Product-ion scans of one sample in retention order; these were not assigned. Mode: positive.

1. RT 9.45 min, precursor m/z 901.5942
(87.043 3%); (158.966 2%); (226.952 8%); (362.937 2%); (430.913 4%); (587.554 2%); (621.416 3%); (679.469 2%); (737.531 2%); (841.926 3%); (842.265 2%); (842.590 3%); (856.106 2%); (872.569 2%); (878.601 12%); (879.099 7%); (879.602 6%); (880.093 2%); (880.270 3%); (880.617 4%); (880.954 2%); (898.970 2%); (899.048 2%); (899.109 7%); (899.281 3%); (899.625 10%); (899.938 2%); (901.600 100%)

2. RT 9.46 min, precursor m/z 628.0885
(90.978 19%); (115.074 7%); (117.090 8%); (158.966 12%); (216.924 8%); (226.951 41%); (247.828 8%); (286.860 10%); (302.204 7%); (352.894 7%); (353.800 8%); (389.248 9%); (563.367 8%); (604.126 9%); (604.402 6%); (609.411 17%); (609.775 8%); (625.396 12%); (625.631 7%); (626.389 6%); (626.424 11%); (628.092 100%)

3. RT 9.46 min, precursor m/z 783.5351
(158.962 9%); (161.016 11%); (216.919 10%); (226.952 15%); (252.879 10%); (312.984 10%); (320.865 9%); (362.918 8%); (363.924 7%); (674.429 8%); (681.476 8%); (736.504 9%); (763.526 8%); (764.008 8%); (764.189 50%); (764.522 65%); (764.871 43%); (765.192 9%); (767.284 7%); (767.600 8%); (779.514 13%); (780.237 9%); (780.512 16%); (780.845 7%); (781.022 7%); (781.551 12%); (781.869 15%); (783.533 100%)

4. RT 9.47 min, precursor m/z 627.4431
(81.032 23%); (117.092 91%); (158.963 29%); (186.124 49%); (215.148 33%); (226.951 100%); (247.157 21%); (267.180 60%); (273.188 31%); (287.192 42%); (305.870 39%); (352.808 33%); (445.273 23%); (447.292 33%); (467.306 24%); (583.892 23%); (592.786 21%); (619.406 27%); (621.442 27%); (621.525 24%); (627.445 51%)

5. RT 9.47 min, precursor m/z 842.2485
(158.964 4%); (226.952 26%); (294.932 4%); (305.875 5%); (362.927 5%); (380.379 3%); (496.820 3%); (563.358 4%); (566.887 6%); (600.993 3%); (634.877 4%); (736.164 3%); (764.870 6%); (765.207 3%); (772.363 3%); (784.212 3%); (802.990 4%); (806.561 7%); (807.056 12%); (807.555 4%); (822.232 3%); (835.261 4%); (838.936 3%); (839.940 7%); (840.214 5%); (840.268 8%); (840.589 9%); (842.249 100%)

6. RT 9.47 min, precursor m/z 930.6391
(90.976 5%); (158.965 8%); (175.118 4%); (200.954 5%); (226.953 18%); (273.188 5%); (388.849 4%); (430.913 3%); (447.319 5%); (561.363 5%); (621.403 6%); (624.852 4%); (680.455 4%); (692.831 5%); (735.522 5%); (737.495 6%); (792.666 4%); (901.598 15%); (902.100 23%); (902.447 4%); (902.618 7%); (903.111 4%); (903.633 6%); (911.844 3%); (926.596 4%); (928.654 6%); (928.959 4%); (930.643 100%)

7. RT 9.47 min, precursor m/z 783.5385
(87.044 14%); (157.119 6%); (158.966 7%); (200.953 10%); (226.950 23%); (243.942 10%); (337.112 6%); (447.901 7%); (467.810 5%); (559.768 5%); (619.405 9%); (642.777 6%); (675.689 6%); (744.034 6%); (749.526 5%); (764.188 46%); (764.529 45%); (764.807 8%); (764.868 26%); (765.200 15%); (779.500 13%); (779.578 5%); (780.515 8%); (781.207 14%); (781.496 8%); (781.548 10%); (781.898 10%); (783.528 100%)

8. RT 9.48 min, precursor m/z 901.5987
(87.044 4%); (158.964 2%); (226.951 4%); (362.921 1%); (430.912 2%); (566.889 1%); (587.559 1%); (841.948 1%); (842.252 3%); (842.591 1%); (849.567 1%); (851.082 1%); (856.625 1%); (878.599 7%); (879.098 9%); (879.597 3%); (880.099 1%); (880.269 1%); (880.613 2%); (880.949 2%); (881.263 1%); (898.939 2%); (899.118 8%); (899.270 1%); (899.622 12%); (899.940 1%); (899.981 1%); (901.600 100%)

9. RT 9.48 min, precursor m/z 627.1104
(81.031 46%); (90.977 54%); (117.089 84%); (158.961 57%); (184.894 45%); (186.123 79%); (226.951 67%); (244.169 40%); (247.833 62%); (267.177 100%); (284.821 36%); (325.223 70%); (389.250 40%); (445.268 35%); (447.289 48%); (503.316 51%); (505.328 61%); (561.360 48%); (563.374 71%); (623.622 34%)

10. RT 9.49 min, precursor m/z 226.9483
(90.977 100%); (130.086 4%); (158.964 40%)

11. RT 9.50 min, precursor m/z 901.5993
(87.045 3%); (158.964 2%); (226.949 5%); (229.143 1%); (341.193 1%); (362.930 2%); (430.912 3%); (566.882 1%); (587.549 1%); (841.590 1%); (842.242 1%); (842.585 1%); (872.575 1%); (873.078 1%); (878.593 5%); (879.093 6%); (879.589 4%); (880.288 1%); (880.610 1%); (880.961 1%); (897.612 1%); (898.948 1%); (899.123 11%); (899.238 1%); (899.295 2%); (899.619 11%); (899.954 3%); (901.598 100%)

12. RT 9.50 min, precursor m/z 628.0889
(81.032 11%); (117.091 7%); (158.964 5%); (175.132 5%); (186.121 7%); (215.144 4%); (216.920 7%); (226.949 11%); (273.178 5%); (305.885 4%); (363.914 5%); (371.242 4%); (389.250 6%); (438.292 6%); (447.295 8%); (506.327 5%); (563.384 5%); (619.420 4%); (621.426 6%); (626.318 4%); (628.091 100%)

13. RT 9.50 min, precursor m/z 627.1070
(81.027 32%); (117.091 33%); (157.121 39%); (158.965 31%); (226.952 100%); (228.816 30%); (244.162 44%); (255.156 30%); (267.175 80%); (273.189 40%); (302.206 35%); (371.244 38%); (389.251 37%); (447.300 61%); (467.307 43%); (505.337 54%); (525.355 31%); (561.345 32%); (564.380 29%); (625.333 30%)

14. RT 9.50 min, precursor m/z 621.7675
(90.976 17%); (99.080 26%); (175.132 29%); (226.949 43%); (244.168 20%); (247.828 29%); (248.162 19%); (267.174 20%); (344.901 14%); (351.225 35%); (352.898 19%); (380.245 14%); (389.243 16%); (408.261 18%); (409.268 27%); (429.285 14%); (438.286 24%); (438.797 18%); (447.290 21%); (496.835 26%); (505.330 18%); (573.359 20%); (618.110 15%); (618.418 28%); (618.743 91%); (619.074 100%); (619.360 94%); (619.398 55%)

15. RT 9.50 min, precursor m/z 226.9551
(90.976 100%); (158.962 37%); (184.203 3%); (226.958 5%)

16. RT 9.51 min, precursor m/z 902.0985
(87.044 2%); (157.124 1%); (158.965 2%); (226.951 3%); (294.940 1%); (430.917 2%); (498.910 1%); (566.884 2%); (587.553 1%); (815.037 1%); (841.916 2%); (842.248 1%); (842.581 1%); (849.569 2%); (855.609 1%); (873.071 1%); (878.597 7%); (879.096 7%); (879.597 5%); (880.605 2%); (898.956 2%); (899.128 7%); (899.289 1%); (899.618 10%); (899.945 1%); (900.118 4%); (900.295 1%); (902.100 100%)

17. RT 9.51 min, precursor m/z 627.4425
(90.977 38%); (117.091 41%); (175.131 42%); (186.124 86%); (226.950 100%); (247.834 55%); (248.166 48%); (267.178 57%); (313.197 43%); (331.214 39%); (389.245 39%); (409.265 46%); (438.792 39%); (447.293 42%); (496.827 46%); (505.337 45%); (525.358 46%); (563.380 67%); (621.421 73%); (622.104 44%); (627.443 74%)

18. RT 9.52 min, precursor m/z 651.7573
(90.977 6%); (117.089 4%); (226.950 11%); (337.105 86%); (338.109 6%); (347.205 3%); (352.903 4%); (379.922 4%); (430.910 3%); (486.354 4%); (605.054 3%); (628.086 15%); (628.424 13%); (628.560 3%); (628.611 6%); (628.762 74%); (629.094 100%); (629.430 62%); (629.758 25%); (630.095 8%); (630.227 4%); (630.425 8%); (630.764 4%); (648.113 4%); (648.431 13%); (649.449 4%); (650.208 4%)

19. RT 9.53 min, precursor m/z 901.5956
(87.046 2%); (117.090 1%); (158.963 1%); (226.950 5%); (362.931 2%); (430.919 3%); (498.901 1%); (566.883 2%); (587.554 1%); (841.916 4%); (842.250 1%); (842.582 1%); (849.583 1%); (850.582 2%); (856.088 1%); (872.577 1%); (878.590 8%); (879.099 8%); (879.602 6%); (880.606 2%); (880.936 1%); (898.953 1%); (899.129 5%); (899.283 2%); (899.621 8%); (899.975 1%); (900.075 2%); (901.598 100%)

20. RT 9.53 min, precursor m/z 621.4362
(81.031 20%); (115.077 15%); (117.089 44%); (186.125 36%); (233.181 21%); (244.171 27%); (247.825 51%); (248.156 16%); (267.180 40%); (273.183 29%); (302.207 18%); (380.246 24%); (380.740 21%); (389.249 43%); (408.261 27%); (445.281 22%); (447.304 31%); (467.312 23%); (505.335 30%); (525.357 23%); (563.379 16%); (574.382 21%); (618.084 24%); (618.748 100%); (619.079 45%); (619.369 89%); (619.414 69%); (619.754 31%)

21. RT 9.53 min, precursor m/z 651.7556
(216.922 3%); (226.954 8%); (243.943 4%); (337.104 65%); (338.108 8%); (628.089 8%); (628.417 6%); (628.674 4%); (628.762 100%); (629.019 4%); (629.095 82%); (629.430 58%); (629.764 38%); (630.095 8%); (630.440 3%); (648.099 13%); (648.436 9%); (649.417 5%)

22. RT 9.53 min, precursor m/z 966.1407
(158.967 4%); (216.921 6%); (226.956 12%); (252.878 4%); (362.931 6%); (430.917 5%); (902.087 3%); (930.659 4%); (931.163 5%); (931.647 100%); (931.815 4%); (932.010 6%); (932.148 86%); (932.531 3%); (932.649 63%); (933.149 26%); (933.656 3%); (934.166 4%); (934.661 3%)

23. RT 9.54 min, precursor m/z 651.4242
(226.951 6%); (337.103 42%); (338.110 7%); (447.902 3%); (628.094 7%); (628.421 8%); (628.762 100%); (628.994 4%); (629.098 70%); (629.430 46%); (629.766 21%); (630.103 8%); (647.432 4%); (647.764 5%); (648.113 4%); (648.201 3%); (648.441 12%); (649.409 5%); (649.466 7%)

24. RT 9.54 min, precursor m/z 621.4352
(117.092 26%); (186.126 21%); (215.147 38%); (228.822 21%); (233.167 16%); (247.831 38%); (248.166 30%); (267.179 39%); (273.188 42%); (302.209 21%); (302.711 19%); (321.200 16%); (342.226 28%); (380.246 30%); (389.253 38%); (409.262 22%); (438.791 15%); (447.294 34%); (467.311 30%); (467.814 28%); (495.839 17%); (505.331 32%); (563.376 15%); (618.418 24%); (618.737 60%); (619.081 100%); (619.370 70%); (619.422 67%)

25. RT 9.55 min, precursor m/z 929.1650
(90.978 11%); (226.953 27%); (244.163 9%); (271.149 11%); (447.297 27%); (503.312 10%); (505.337 13%); (563.380 22%); (564.379 9%); (621.426 18%); (622.425 11%); (679.467 24%); (680.469 12%); (737.505 33%); (793.538 10%); (795.536 25%); (796.535 15%); (844.055 10%); (851.570 9%); (853.587 24%); (854.598 13%); (894.620 9%); (901.606 13%); (902.100 13%); (911.628 16%); (929.165 100%)

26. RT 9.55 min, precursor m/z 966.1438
(158.963 6%); (200.950 4%); (216.922 7%); (218.918 4%); (226.950 15%); (362.931 4%); (498.897 4%); (930.630 5%); (931.643 100%); (932.026 3%); (932.150 88%); (932.651 53%); (933.154 19%); (933.660 7%); (934.156 4%); (962.635 4%); (966.131 6%)

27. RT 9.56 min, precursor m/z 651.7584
(158.964 8%); (226.952 6%); (337.103 61%); (338.106 12%); (628.078 5%); (628.761 100%); (629.096 81%); (629.168 4%); (629.347 4%); (629.433 60%); (629.764 27%); (630.105 8%); (648.101 4%); (648.439 7%); (648.769 9%); (649.454 5%)

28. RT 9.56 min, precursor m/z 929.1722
(99.079 9%); (101.098 13%); (117.091 9%); (175.130 10%); (216.926 15%); (226.950 37%); (255.159 10%); (271.157 14%); (273.190 10%); (313.195 13%); (389.252 18%); (447.291 26%); (505.333 20%); (563.373 18%); (619.401 13%); (621.415 30%); (625.861 10%); (679.453 30%); (737.498 39%); (738.519 11%); (795.546 24%); (796.549 22%); (853.577 23%); (901.613 12%); (911.651 12%); (912.652 19%); (927.192 10%); (929.166 100%)

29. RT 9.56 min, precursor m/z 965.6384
(158.961 3%); (184.885 3%); (200.953 4%); (226.953 10%); (352.800 3%); (902.612 4%); (921.600 3%); (930.629 8%); (931.134 7%); (931.645 100%); (932.147 90%); (932.549 3%); (932.649 37%); (933.151 30%); (933.661 8%); (965.633 7%)

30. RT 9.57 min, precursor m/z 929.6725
(81.070 8%); (99.080 8%); (117.093 13%); (157.124 8%); (216.920 9%); (226.952 26%); (233.171 7%); (302.203 8%); (340.226 8%); (389.248 12%); (447.291 18%); (505.336 21%); (563.374 10%); (621.416 23%); (622.420 9%); (679.461 18%); (737.508 18%); (738.509 10%); (795.539 16%); (796.544 7%); (853.587 14%); (854.596 15%); (901.605 13%); (911.640 9%); (921.671 8%); (929.670 100%)

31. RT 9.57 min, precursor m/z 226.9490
(90.976 100%); (158.963 33%)

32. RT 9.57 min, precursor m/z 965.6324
(226.950 14%); (337.103 6%); (338.107 3%); (362.921 5%); (634.872 3%); (930.614 4%); (931.146 6%); (931.643 100%); (932.148 77%); (932.311 4%); (932.648 50%); (933.156 24%); (933.652 10%); (961.667 4%); (965.620 5%)

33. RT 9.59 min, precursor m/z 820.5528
(158.963 6%); (172.888 2%); (184.900 3%); (217.109 2%); (226.951 17%); (284.812 4%); (353.234 3%); (362.926 6%); (447.912 3%); (628.749 6%); (764.180 4%); (764.514 4%); (764.862 4%); (776.840 2%); (782.283 3%); (785.178 3%); (785.473 2%); (792.034 3%); (797.547 5%); (798.057 4%); (798.564 6%); (799.060 5%); (800.536 3%); (816.556 8%); (817.071 3%); (818.075 5%); (818.569 7%); (820.554 100%)

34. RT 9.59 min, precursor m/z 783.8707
(81.030 4%); (87.043 4%); (90.979 3%); (158.962 6%); (226.951 7%); (232.908 3%); (286.889 3%); (362.924 3%); (628.749 4%); (763.024 3%); (763.524 3%); (763.843 3%); (764.107 3%); (764.191 4%); (764.529 12%); (764.858 4%); (779.493 5%); (780.224 3%); (780.503 4%); (780.649 3%); (781.209 5%); (781.531 5%); (781.876 6%); (782.203 10%); (782.295 3%); (783.872 100%)

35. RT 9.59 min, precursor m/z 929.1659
(81.030 10%); (117.093 12%); (158.963 16%); (216.923 12%); (226.951 29%); (233.159 10%); (294.941 10%); (389.255 15%); (447.293 17%); (505.336 33%); (561.360 10%); (563.371 15%); (621.410 33%); (622.421 10%); (679.458 43%); (680.470 13%); (737.501 25%); (795.548 24%); (796.535 10%); (853.589 15%); (854.604 15%); (908.118 15%); (911.636 12%); (912.642 10%); (921.858 10%); (924.282 12%); (927.607 11%); (929.166 100%)

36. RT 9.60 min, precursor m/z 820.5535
(90.975 3%); (158.964 5%); (200.954 2%); (216.914 4%); (226.953 10%); (362.928 2%); (412.799 2%); (430.913 2%); (436.283 2%); (447.900 5%); (460.275 2%); (748.008 3%); (764.184 5%); (764.218 4%); (768.522 4%); (785.514 4%); (786.014 4%); (795.216 3%); (797.552 4%); (798.048 5%); (799.048 4%); (799.534 6%); (816.553 3%); (817.048 3%); (817.208 3%); (817.575 3%); (818.561 8%); (820.553 100%)

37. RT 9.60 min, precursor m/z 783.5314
(87.044 6%); (101.096 3%); (117.090 3%); (216.920 4%); (243.939 3%); (311.923 3%); (325.890 6%); (355.243 3%); (362.928 3%); (422.254 3%); (504.331 3%); (619.414 4%); (699.490 4%); (699.972 3%); (706.077 3%); (763.495 3%); (764.190 4%); (764.531 9%); (764.856 7%); (767.852 3%); (779.536 3%); (780.513 3%); (781.212 4%); (781.515 6%); (781.569 3%); (781.882 9%); (783.537 100%)

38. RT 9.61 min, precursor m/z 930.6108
(117.091 5%); (226.952 11%); (252.871 4%); (273.202 4%); (313.207 4%); (331.234 5%); (389.247 5%); (447.295 4%); (505.331 6%); (506.331 4%); (621.414 5%); (622.435 3%); (679.451 5%); (680.456 6%); (737.496 8%); (795.543 5%); (853.589 5%); (901.583 3%); (907.604 8%); (908.114 7%); (908.609 6%); (909.601 3%); (911.641 5%); (924.298 3%); (928.139 7%); (928.635 6%); (929.091 5%); (930.622 100%)

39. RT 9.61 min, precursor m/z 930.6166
(117.091 5%); (158.960 3%); (226.951 7%); (302.198 2%); (331.208 2%); (371.242 2%); (447.292 3%); (487.311 2%); (505.327 2%); (563.385 3%); (621.426 5%); (622.424 2%); (679.467 5%); (737.501 6%); (796.560 2%); (838.424 2%); (878.579 3%); (881.276 2%); (901.602 5%); (907.613 8%); (908.122 8%); (908.636 3%); (909.125 4%); (928.132 9%); (928.311 2%); (928.648 7%); (930.622 100%)

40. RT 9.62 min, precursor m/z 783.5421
(158.966 4%); (226.949 5%); (229.145 2%); (267.187 2%); (337.110 2%); (351.231 3%); (389.247 2%); (679.466 3%); (685.113 2%); (703.440 3%); (712.489 3%); (764.192 3%); (764.863 2%); (765.484 3%); (768.190 2%); (779.513 3%); (780.043 3%); (780.524 5%); (781.212 5%); (781.536 3%); (781.892 4%); (783.536 100%)

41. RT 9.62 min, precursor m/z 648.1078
(140.975 3%); (158.968 6%); (216.921 4%); (226.954 8%); (243.940 4%); (252.891 3%); (337.107 53%); (337.882 3%); (338.105 13%); (362.253 3%); (388.256 3%); (402.949 3%); (447.908 5%); (468.311 4%); (495.214 3%); (600.899 5%); (628.407 5%); (628.763 55%); (629.101 62%); (629.350 5%); (629.427 26%); (629.767 19%); (630.098 4%); (630.339 3%); (637.196 3%); (644.678 3%); (646.426 8%); (648.111 100%)

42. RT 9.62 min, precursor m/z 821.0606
(158.963 3%); (184.887 3%); (226.950 8%); (235.167 2%); (243.939 2%); (264.182 3%); (265.964 4%); (294.944 3%); (430.913 3%); (447.897 3%); (515.859 3%); (517.363 2%); (687.949 2%); (758.559 3%); (764.198 5%); (764.556 2%); (765.168 4%); (786.011 3%); (797.547 7%); (798.062 7%); (798.562 3%); (812.162 2%); (817.069 2%); (818.089 5%); (818.594 7%); (819.003 3%); (819.067 3%); (821.055 100%)

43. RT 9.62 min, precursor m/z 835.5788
(101.085 3%); (117.090 6%); (158.966 15%); (175.131 4%); (226.951 44%); (247.831 3%); (267.842 3%); (294.943 5%); (345.254 3%); (362.921 8%); (380.242 7%); (389.250 4%); (496.838 7%); (525.351 7%); (526.361 3%); (553.415 4%); (566.890 3%); (583.392 6%); (680.463 3%); (702.864 8%); (737.500 4%); (765.083 3%); (783.506 5%); (783.870 10%); (796.558 3%); (799.542 4%); (833.602 5%); (835.582 100%)

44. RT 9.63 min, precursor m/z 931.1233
(87.045 5%); (90.977 1%); (157.124 1%); (216.926 1%); (226.951 5%); (362.925 1%); (430.915 3%); (447.303 1%); (505.338 1%); (563.388 2%); (621.431 2%); (622.424 1%); (624.854 1%); (679.467 2%); (680.468 1%); (795.545 1%); (853.586 2%); (901.616 2%); (902.598 2%); (907.615 7%); (908.122 4%); (908.629 4%); (921.202 1%); (923.374 1%); (928.136 5%); (928.656 8%); (929.171 14%); (931.124 100%)

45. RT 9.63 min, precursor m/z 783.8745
(200.953 2%); (226.951 7%); (243.944 2%); (248.169 3%); (383.277 2%); (393.174 2%); (438.283 2%); (621.404 2%); (709.511 2%); (763.002 3%); (763.835 2%); (764.182 5%); (764.529 7%); (764.861 8%); (777.535 2%); (779.524 2%); (780.541 3%); (781.221 2%); (781.521 2%); (781.893 4%); (782.237 7%); (783.875 100%)

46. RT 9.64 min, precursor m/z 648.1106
(184.889 3%); (215.147 2%); (226.955 5%); (267.167 2%); (276.950 3%); (333.197 2%); (337.107 23%); (338.111 3%); (362.943 2%); (379.749 2%); (616.679 2%); (616.927 2%); (617.216 2%); (628.409 2%); (628.764 13%); (629.099 18%); (629.432 18%); (629.772 4%); (640.460 2%); (646.442 9%); (648.107 100%)

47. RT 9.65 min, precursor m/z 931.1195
(87.043 2%); (90.978 1%); (99.079 1%); (226.949 2%); (329.195 1%); (371.242 1%); (388.841 1%); (457.281 1%); (563.374 1%); (677.450 1%); (679.461 1%); (844.086 1%); (851.573 1%); (853.577 1%); (854.585 1%); (878.584 1%); (901.603 1%); (907.621 7%); (908.119 7%); (908.625 3%); (909.128 1%); (911.616 1%); (927.609 1%); (928.140 6%); (928.642 5%); (929.149 7%); (929.417 1%); (931.121 100%)

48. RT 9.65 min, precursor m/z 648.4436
(81.031 2%); (99.079 2%); (226.952 9%); (247.831 3%); (337.104 26%); (338.112 2%); (379.928 3%); (447.290 3%); (467.312 2%); (563.385 2%); (628.082 4%); (628.423 2%); (628.761 15%); (629.099 14%); (629.428 6%); (629.756 5%); (630.099 2%); (646.435 4%); (646.767 4%); (646.942 8%); (648.444 100%)

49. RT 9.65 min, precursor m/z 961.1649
(158.967 7%); (184.891 5%); (216.922 4%); (226.952 14%); (252.873 4%); (285.816 4%); (362.932 4%); (488.873 3%); (624.829 4%); (760.819 4%); (841.929 3%); (908.119 6%); (930.623 39%); (931.124 33%); (931.551 3%); (931.642 41%); (932.150 21%); (932.625 10%); (933.160 6%); (933.657 4%); (957.674 10%); (958.007 4%); (958.198 3%); (958.714 4%); (959.129 4%); (959.186 6%); (959.659 51%); (961.168 100%)

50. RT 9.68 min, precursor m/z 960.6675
(90.977 1%); (158.966 1%); (184.888 1%); (226.952 7%); (336.923 1%); (352.899 1%); (362.927 2%); (498.905 1%); (556.864 1%); (677.453 1%); (853.585 2%); (866.369 2%); (907.613 2%); (913.687 2%); (930.629 11%); (931.128 12%); (931.643 8%); (932.145 5%); (932.654 3%); (957.162 2%); (957.302 1%); (957.666 4%); (957.996 2%); (958.199 3%); (958.344 3%); (958.517 2%); (958.679 5%); (960.670 100%)

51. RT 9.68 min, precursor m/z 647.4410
(81.031 5%); (99.082 4%); (157.106 3%); (186.125 5%); (233.174 3%); (243.938 3%); (247.831 5%); (267.174 4%); (331.200 3%); (337.107 24%); (380.244 4%); (447.311 4%); (503.321 3%); (561.354 3%); (628.403 5%); (628.767 7%); (629.095 7%); (629.409 3%); (641.112 3%); (642.014 3%); (647.438 100%)

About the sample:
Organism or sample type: Homo sapiens
Mass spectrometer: maXis
Study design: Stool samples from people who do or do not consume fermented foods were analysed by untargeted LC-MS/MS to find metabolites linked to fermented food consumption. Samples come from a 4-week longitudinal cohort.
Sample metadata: material: feces
Study: Danone fermentation study
